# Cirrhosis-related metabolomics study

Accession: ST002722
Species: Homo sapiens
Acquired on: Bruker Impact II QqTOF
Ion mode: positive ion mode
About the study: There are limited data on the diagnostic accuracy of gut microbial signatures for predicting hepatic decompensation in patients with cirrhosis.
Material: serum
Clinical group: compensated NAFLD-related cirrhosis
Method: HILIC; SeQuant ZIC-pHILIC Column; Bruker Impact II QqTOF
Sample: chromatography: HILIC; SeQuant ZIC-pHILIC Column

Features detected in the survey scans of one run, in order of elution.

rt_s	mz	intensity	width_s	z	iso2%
1550	177.006	3.9e2	3	-	-
1551	141.038	6.0e2	7	-	-
1551	86.097	5.3e2	3	-	-
1551	132.101	4.7e2	4	-	-
1552	128.070	6.7e2	7	-	-
1552	173.983	6.0e2	10	-	-
1552	140.067	5.0e2	5	-	-
1554	217.037	8.4e2	7	-	-
1555	201.060	7.0e2	17	-	-
1555	130.086	3.8e2	3	-	-
1556	81.031	9.2e2	33	-	-
1556	73.065	5.4e2	9	-	-
1556	175.027	5.1e2	12	-	-
1556	329.211	6.2e2	50	-	-
1557	219.070	5.0e2	2	-	-
1559	201.097	5.0e2	2	-	-
1559	86.096	4.7e2	6	-	-
1559	141.039	6.8e2	7	-	-
1559	125.071	5.8e2	2	-	-
1564	219.070	5.0e2	3	-	-
1566	161.065	3.7e2	5	-	-
1566	163.017	8.2e2	20	-	-
1567	125.070	6.2e2	2	-	-
1567	161.029	4.5e2	2	-	-
1568	217.037	7.4e2	14	-	-
1570	104.992	7.6e2	25	-	-
1570	219.070	4.7e2	3	-	-
1571	73.065	5.8e2	11	-	-
1571	128.070	5.3e2	4	-	-
1573	125.070	6.8e2	5	-	-
1573	175.027	5.7e2	11	-	-
1573	219.070	7.0e2	4	-	-
1573	172.989	5.5e2	3	-	-
1573	305.965	4.7e2	3	-	-
1574	177.059	3.8e2	2	-	-
1574	315.229	8.7e2	4	-	-
1574	201.096	6.1e2	7	-	-
1575	102.055	4.5e2	3	-	-
1575	132.101	7.2e2	10	-	-
1576	173.984	8.5e2	19	-	-
1576	158.995	4.7e2	2	-	-
1577	221.086	1.1e3	55	-	-
1577	201.096	5.1e2	6	-	-
1580	172.988	5.9e2	9	-	-
1581	163.017	7.4e2	18	-	-
1583	217.036	4.8e2	6	-	-
1583	143.018	6.3e2	6	-	-
1583	219.071	5.0e2	4	-	-
1584	125.070	5.8e2	9	-	-
1585	130.085	4.6e2	3	-	-
1588	315.232	1.0e3	37	-	-
1588	173.983	7.3e2	7	-	-
1588	73.065	4.9e2	6	-	-
1588	116.070	4.1e2	2	-	-
1589	219.071	6.3e2	3	-	-
1592	158.995	6.4e2	14	-	-
1593	159.049	1.1e3	38	-	-
1594	219.072	5.0e2	4	-	-
1595	104.992	7.7e2	21	-	-
1595	141.038	9.4e2	33	-	-
1595	73.064	5.2e2	3	-	-
1597	175.026	7.1e2	4	-	-
1597	305.966	4.5e2	2	-	-
1599	125.071	7.0e2	2	-	-
1599	128.070	6.6e2	3	-	-
1599	73.065	4.6e2	5	-	-
1601	132.101	4.5e2	6	-	-
1601	329.212	6.0e2	13	-	-
1604	126.054	4.5e2	4	-	-
1605	177.060	5.1e2	2	-	-
1605	305.967	6.2e2	6	-	-
1605	163.017	5.9e2	13	-	-
1606	161.028	5.3e2	4	-	-
1606	175.026	4.6e2	5	-	-
1607	217.037	5.1e2	2	-	-
1607	203.075	1.2e3	54	-	-
1608	143.053	1.2e3	10	-	-
1609	73.065	5.0e2	6	-	-
1610	201.060	1.0e3	5	-	-
1612	82.026	7.6e2	37	-	-
1612	128.070	7.5e2	15	-	-
1612	132.102	6.1e2	4	-	-
1612	158.995	5.4e2	2	-	-
1612	81.031	9.1e2	43	-	-
1613	217.037	5.4e2	4	-	-
1614	221.086	1.1e3	21	-	-
1615	126.054	4.9e2	4	-	-
1616	73.064	5.0e2	4	-	-
1616	125.071	5.2e2	3	-	-
1617	163.018	6.6e2	4	-	-
1617	175.026	9.5e2	6	-	-
1618	219.070	6.5e2	11	-	-
1619	329.211	6.1e2	9	-	-
1619	125.070	6.8e2	10	-	-
1619	172.988	6.6e2	8	-	-
1619	143.018	3.4e2	3	-	-
1620	161.064	6.5e2	4	-	-
1620	132.101	5.7e2	7	-	-
1622	141.038	9.0e2	11	-	-
1622	219.070	7.4e2	9	-	-
1624	163.017	6.2e2	10	-	-
1624	175.026	5.9e2	6	-	-
1624	173.984	6.4e2	32	-	-
1626	128.070	7.4e2	23	-	-
1626	73.065	5.4e2	2	-	-
1628	217.037	5.7e2	10	-	-
1628	104.992	7.9e2	4	-	-
1630	305.968	5.0e2	6	-	-
1630	81.031	8.6e2	14	-	-
1634	132.101	4.9e2	4	-	-
1634	173.984	5.6e2	5	-	-
1637	104.992	7.3e2	13	-	-
1638	201.095	5.1e2	9	-	-
1639	82.026	6.1e2	11	-	-
1639	329.211	4.2e2	3	-	-
1640	158.996	4.1e2	2	-	-
1641	411.253	8.0e2	4	-	-
1642	417.238	4.7e2	3	-	-
1642	173.983	4.3e2	4	-	-
1643	163.018	5.0e2	3	-	-
1644	329.005	5.1e2	2	-	-
1644	128.070	5.1e2	10	-	-
1644	146.081	4.2e2	4	-	-
1646	194.114	6.3e2	10	-	-
1646	221.117	5.5e2	7	-	-
1647	681.483	7.9e2	45	-	-
1647	95.085	6.1e2	9	-	-
1647	86.096	5.1e2	10	-	-
1647	149.022	1.2e3	42	-	-
1647	663.455	6.5e2	12	-	-
1647	205.084	6.4e2	11	-	-
1648	313.143	9.4e2	26	-	-
1649	200.163	1.5e3	41	-	-
1649	172.132	1.1e3	10	-	-
1649	454.293	9.4e2	20	-	-
1649	329.004	5.1e2	3	-	-
1649	327.006	5.0e2	7	-	-
1649	315.234	4.9e2	6	-	-
1649	177.054	8.2e2	39	-	-
1649	155.106	7.0e2	14	-	-
1649	394.246	5.8e2	4	-	-
1649	169.121	5.2e2	3	-	-
1651	429.280	4.8e2	11	-	-
1651	132.101	7.9e2	17	-	-
1652	109.101	6.7e2	15	-	-
1652	244.189	6.2e2	15	-	-
1652	169.085	4.6e2	7	-	-
1653	433.230	4.5e2	5	-	-
1654	311.202	8.1e2	9	-	-
1654	329.003	7.5e2	5	-	-
1654	415.213	6.0e2	17	-	-
1654	131.117	5.5e2	9	-	-
1656	159.049	4.8e2	8	-	-
1657	315.231	6.8e2	5	-	-
1658	95.085	5.1e2	8	-	-
1658	149.058	5.1e2	11	-	-
1659	476.274	9.4e2	6	-	-
1659	417.240	7.7e2	17	-	-
1659	111.117	4.6e2	5	-	-
1660	73.065	6.1e2	24	-	-
1661	313.275	3.9e2	7	-	-
1663	277.179	6.2e2	17	-	-
1664	193.157	7.5e2	25	-	-
1665	436.253	5.6e2	8	-	-
1666	329.006	7.2e2	26	-	-
1666	226.180	5.9e2	7	-	-
1666	313.145	7.4e2	13	-	-
1666	159.049	4.4e2	2	-	-
1667	211.168	1.0e3	61	-	-
1667	244.191	5.5e2	4	-	-
1669	109.101	6.5e2	6	-	-
1669	155.106	6.2e2	42	-	-
1671	663.455	6.2e2	10	-	-
1671	229.179	4.9e2	8	-	-
1672	476.279	6.2e2	9	-	-
1673	98.975	4.3e2	4	-	-
1673	107.967	1.0e3	31	-	-
1673	221.116	5.4e2	7	-	-
1674	432.239	5.3e2	7	-	-
1675	277.179	3.8e2	4	-	-
1677	315.231	6.5e2	20	-	-
1677	429.286	5.1e2	4	-	-
1677	453.280	4.7e2	9	-	-
1678	433.233	8.1e2	20	-	-
1678	419.256	5.4e2	11	-	-
1678	194.115	4.8e2	4	-	-
1678	456.311	3.9e2	3	-	-
1678	327.008	6.7e2	31	-	-
1678	132.101	5.6e2	7	-	-
1680	229.198	1.9e3	43	-	-
1680	251.181	6.2e2	8	-	-
1680	98.975	5.2e2	6	-	-
1680	149.058	4.0e2	5	-	-
1682	313.145	7.5e2	25	-	-
1682	244.188	5.9e2	6	-	-
1683	313.273	5.9e2	5	-	-
1683	131.118	4.9e2	5	-	-
1684	315.231	7.1e2	6	-	-
1684	436.254	5.3e2	12	-	-
1685	412.255	6.2e2	14	-	-
